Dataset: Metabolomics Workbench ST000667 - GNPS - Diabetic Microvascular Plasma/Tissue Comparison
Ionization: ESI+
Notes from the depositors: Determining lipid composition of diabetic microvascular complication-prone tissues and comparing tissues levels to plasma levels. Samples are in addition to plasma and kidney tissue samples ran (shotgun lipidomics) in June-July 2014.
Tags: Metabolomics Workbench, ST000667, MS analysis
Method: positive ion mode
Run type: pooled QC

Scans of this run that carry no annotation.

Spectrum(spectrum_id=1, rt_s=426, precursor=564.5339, peaks=[(93.071,14),(250.255,61),(261.787,23),(262.252,742),(264.272,23),(280.258,91),(280.272,48),(284.288,48),(516.520,11),(528.511,121),(529.488,11),(544.783,11),(546.519,999),(564.532,191)])

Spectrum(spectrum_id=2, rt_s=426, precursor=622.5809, peaks=[(59.064,159),(59.069,49),(336.189,39),(510.190,388),(566.268,680),(604.566,211),(622.580,999)])

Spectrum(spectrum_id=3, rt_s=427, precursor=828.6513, peaks=[(184.072,127),(264.269,12),(612.603,13),(630.612,16),(648.628,63),(666.633,42),(762.589,11),(768.601,34),(770.598,999),(793.622,17),(810.678,97),(828.648,331)])

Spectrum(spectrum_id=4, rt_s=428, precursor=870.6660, peaks=[(184.072,141),(683.578,12),(684.579,28),(685.599,299),(729.552,13),(812.607,999),(870.670,126)])

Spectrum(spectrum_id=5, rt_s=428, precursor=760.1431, peaks=[(86.097,18),(125.000,40),(184.073,999),(741.616,38),(757.186,12)])

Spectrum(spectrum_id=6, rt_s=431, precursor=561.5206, peaks=[(83.091,27),(109.102,11),(121.101,117),(252.267,97),(252.282,35),(264.268,586),(265.259,36),(279.265,130),(279.274,61),(282.276,230),(287.266,37),(305.284,13),(307.295,38),(543.504,34),(561.520,999)])

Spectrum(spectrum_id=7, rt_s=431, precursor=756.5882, peaks=[(121.103,24),(252.262,27),(264.267,149),(265.271,197),(266.274,79),(283.280,37),(292.300,32),(305.292,48),(308.291,40),(328.317,31),(339.289,182),(490.325,76),(558.526,36),(558.579,27),(563.559,65),(564.554,101),(569.534,40),(574.561,135),(575.557,228),(576.561,999),(578.573,121),(587.538,448),(593.569,81),(594.574,770),(614.554,56),(615.560,309),(724.531,28),(738.591,23)])

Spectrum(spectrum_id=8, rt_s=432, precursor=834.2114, peaks=[(149.045,9),(184.075,14),(207.030,9),(223.064,50),(266.995,56),(281.048,70),(285.003,19),(297.076,20),(299.062,27),(324.995,16),(341.016,102),(355.068,394),(359.022,29),(369.921,15),(371.100,326),(373.099,14),(385.274,9),(415.056,16),(429.085,135),(445.120,203),(447.099,30),(503.105,37),(508.277,9),(565.081,10),(665.562,10),(774.560,11),(776.547,47),(834.214,999)])

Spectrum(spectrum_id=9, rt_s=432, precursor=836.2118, peaks=[(184.074,49),(267.001,20),(281.047,28),(283.049,57),(341.019,50),(343.011,65),(355.069,181),(356.067,84),(357.066,94),(371.101,195),(372.099,56),(372.107,54),(373.092,67),(373.105,46),(385.266,24),(429.084,32),(430.092,41),(431.078,73),(445.120,79),(446.116,30),(447.116,82),(448.107,26),(449.125,26),(521.140,31),(651.544,41),(777.569,100),(788.641,23),(836.212,999)])

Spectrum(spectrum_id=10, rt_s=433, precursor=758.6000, peaks=[(184.072,179),(281.049,8),(313.274,18),(337.276,10),(339.287,10),(341.013,11),(504.346,11),(561.520,32),(576.563,11),(579.527,20),(594.572,8),(596.591,14),(617.547,211),(756.156,11),(758.597,999)])

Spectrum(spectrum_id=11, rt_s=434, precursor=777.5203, peaks=[(294.315,40),(295.318,30),(307.298,49),(308.303,37),(385.272,913),(386.275,999),(392.290,473),(393.293,385),(466.326,16),(508.279,49),(509.283,68),(635.534,48),(636.538,481),(759.547,61),(775.059,25)])

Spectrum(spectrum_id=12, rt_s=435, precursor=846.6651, peaks=[(184.073,126),(661.600,13),(788.609,999),(846.661,139)])

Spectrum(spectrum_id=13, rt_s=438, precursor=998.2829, peaks=[(207.032,20),(221.083,55),(223.063,79),(266.998,81),(281.050,250),(285.008,32),(295.101,26),(297.081,86),(299.061,77),(341.016,248),(355.068,643),(359.027,74),(369.120,20),(371.099,865),(415.035,74),(429.086,679),(445.117,667),(503.104,414),(519.136,152),(577.123,26),(593.153,35),(651.139,26),(725.158,44),(741.188,43),(947.214,42),(963.244,500),(995.063,38),(998.277,999)])

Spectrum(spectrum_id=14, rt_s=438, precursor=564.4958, peaks=[(85.029,73),(161.099,28),(165.058,28),(175.114,87),(193.125,71),(221.119,505),(237.114,34),(277.177,119),(473.391,32),(473.407,24),(491.401,16),(529.454,75),(547.468,999),(550.623,343),(562.693,52),(564.493,306)])

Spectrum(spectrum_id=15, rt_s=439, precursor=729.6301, peaks=[(121.101,17),(135.116,19),(247.241,15),(265.251,30),(266.255,21),(292.298,47),(293.301,40),(305.283,35),(306.286,36),(308.295,20),(309.297,17),(337.272,53),(338.276,52),(339.288,997),(340.292,999),(390.275,624),(391.279,598),(392.291,27),(393.293,26),(462.295,82),(463.299,100),(464.310,23),(465.314,29),(570.530,20),(587.537,71),(588.539,702),(711.548,91),(727.217,36)])

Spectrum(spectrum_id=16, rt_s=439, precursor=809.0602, peaks=[(184.075,158),(264.274,98),(288.270,53),(292.300,109),(293.300,38),(293.308,38),(308.291,31),(310.302,23),(337.269,41),(339.291,423),(339.326,33),(340.295,420),(390.282,137),(391.260,44),(391.283,120),(447.304,47),(588.519,140),(624.586,44),(625.574,395),(627.605,44),(628.595,541),(646.608,999),(667.558,229),(749.560,332),(788.626,278),(789.633,25),(790.635,170),(790.708,50)])

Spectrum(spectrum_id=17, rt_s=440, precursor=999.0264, peaks=[(207.031,31),(221.083,52),(223.061,70),(266.997,105),(281.050,293),(282.049,65),(285.008,42),(297.081,62),(299.061,71),(341.016,337),(342.017,108),(355.068,999),(356.069,351),(359.027,76),(371.099,863),(372.099,355),(415.036,60),(429.086,644),(430.086,291),(445.117,526),(446.119,241),(503.104,273),(504.104,156),(519.135,81),(520.135,57),(948.206,32),(963.245,165),(964.244,480)])

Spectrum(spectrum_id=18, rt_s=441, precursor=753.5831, peaks=[(119.086,21),(203.177,42),(204.182,28),(269.225,35),(270.228,30),(294.316,43),(295.317,35),(307.296,47),(308.301,48),(331.282,21),(361.271,937),(362.274,999),(392.289,631),(393.293,564),(467.323,29),(484.278,75),(485.281,97),(611.532,46),(612.536,601),(735.550,112)])

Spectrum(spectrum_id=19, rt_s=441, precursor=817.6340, peaks=[(184.072,121),(185.076,32),(186.077,20),(262.253,20),(263.254,26),(264.263,12),(265.270,11),(589.572,16),(590.575,28),(600.563,10),(601.573,37),(602.576,112),(604.598,17),(618.582,24),(619.578,51),(620.586,135),(632.543,9),(632.565,15),(637.596,24),(638.607,22),(741.617,27),(758.615,16),(759.582,13),(759.623,17),(781.629,26),(782.633,570),(800.643,290),(817.636,999)])

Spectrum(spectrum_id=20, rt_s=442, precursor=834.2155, peaks=[(73.048,10),(147.065,9),(207.031,18),(223.063,107),(225.042,14),(266.998,81),(268.977,12),(281.050,194),(285.008,26),(297.081,74),(299.060,63),(324.985,8),(341.016,232),(355.068,668),(359.027,52),(371.099,782),(373.077,11),(415.035,26),(429.086,404),(445.117,500),(447.096,43),(503.104,64),(519.135,72),(521.115,11),(831.531,11),(834.211,999)])

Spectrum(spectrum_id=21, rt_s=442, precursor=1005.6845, peaks=[(184.072,131),(357.073,17),(358.071,11),(359.060,18),(374.094,11),(431.087,13),(432.098,16),(811.660,999),(970.243,16),(1005.695,209)])

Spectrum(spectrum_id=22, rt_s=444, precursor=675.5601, peaks=[(59.066,999),(59.088,95),(295.783,211)])

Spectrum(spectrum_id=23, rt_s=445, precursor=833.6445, peaks=[(184.073,999),(185.076,162),(186.078,95),(223.065,73),(225.042,29),(264.272,49),(266.997,67),(281.048,106),(297.079,76),(299.061,49),(341.016,163),(355.069,638),(359.029,31),(371.101,509),(429.088,223),(445.120,334),(467.352,64),(605.551,78),(613.601,42),(647.594,53),(648.595,547),(650.577,50),(746.567,76),(774.572,118),(775.621,29),(775.642,30),(775.674,40),(815.684,73)])

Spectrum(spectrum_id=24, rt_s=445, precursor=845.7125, peaks=[(184.074,27),(605.551,12),(658.480,13),(659.597,88),(660.596,999),(665.612,11),(683.664,15),(742.469,33),(785.514,131),(787.660,94),(789.612,29),(810.666,14),(828.671,19)])

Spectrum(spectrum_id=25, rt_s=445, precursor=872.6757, peaks=[(184.073,108),(219.175,47),(220.176,19),(685.600,17),(686.608,28),(687.614,131),(785.528,36),(790.532,16),(799.545,43),(814.627,999),(855.604,44)])

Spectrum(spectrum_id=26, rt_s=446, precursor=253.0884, peaks=[(59.063,428),(88.938,47),(110.944,14),(114.953,31),(116.969,871),(134.980,66),(152.989,24),(195.037,999),(197.121,12),(253.088,112)])

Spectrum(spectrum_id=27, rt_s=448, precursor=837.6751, peaks=[(184.073,211),(223.064,32),(267.000,39),(268.000,24),(281.051,39),(282.053,47),(283.047,32),(342.018,31),(343.017,24),(355.069,120),(356.069,144),(357.069,140),(358.065,81),(371.099,101),(372.101,116),(373.097,121),(374.098,63),(429.092,28),(430.089,34),(431.084,36),(432.085,35),(445.123,24),(446.119,51),(447.116,39),(448.116,38),(652.533,58),(778.594,58),(837.676,999)])

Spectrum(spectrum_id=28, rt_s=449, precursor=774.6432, peaks=[(184.073,651),(185.076,113),(186.079,26),(267.000,26),(281.050,49),(284.292,23),(285.013,17),(297.082,30),(328.321,20),(339.289,51),(341.017,59),(355.067,204),(371.099,190),(429.089,82),(445.120,122),(519.142,32),(576.568,45),(577.567,20),(594.577,712),(612.589,999),(631.558,49),(632.566,54),(633.567,351),(716.554,51),(739.628,35),(757.629,35)])

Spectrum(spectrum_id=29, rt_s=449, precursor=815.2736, peaks=[(86.097,15),(125.000,30),(184.073,999),(185.076,113),(738.613,20),(798.637,17),(812.054,20),(815.274,92)])

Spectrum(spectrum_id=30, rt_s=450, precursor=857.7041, peaks=[(59.064,28),(184.073,318),(217.018,64),(659.582,12),(659.603,49),(663.491,999),(663.530,37),(672.584,37),(781.624,296),(799.652,732),(799.675,485)])
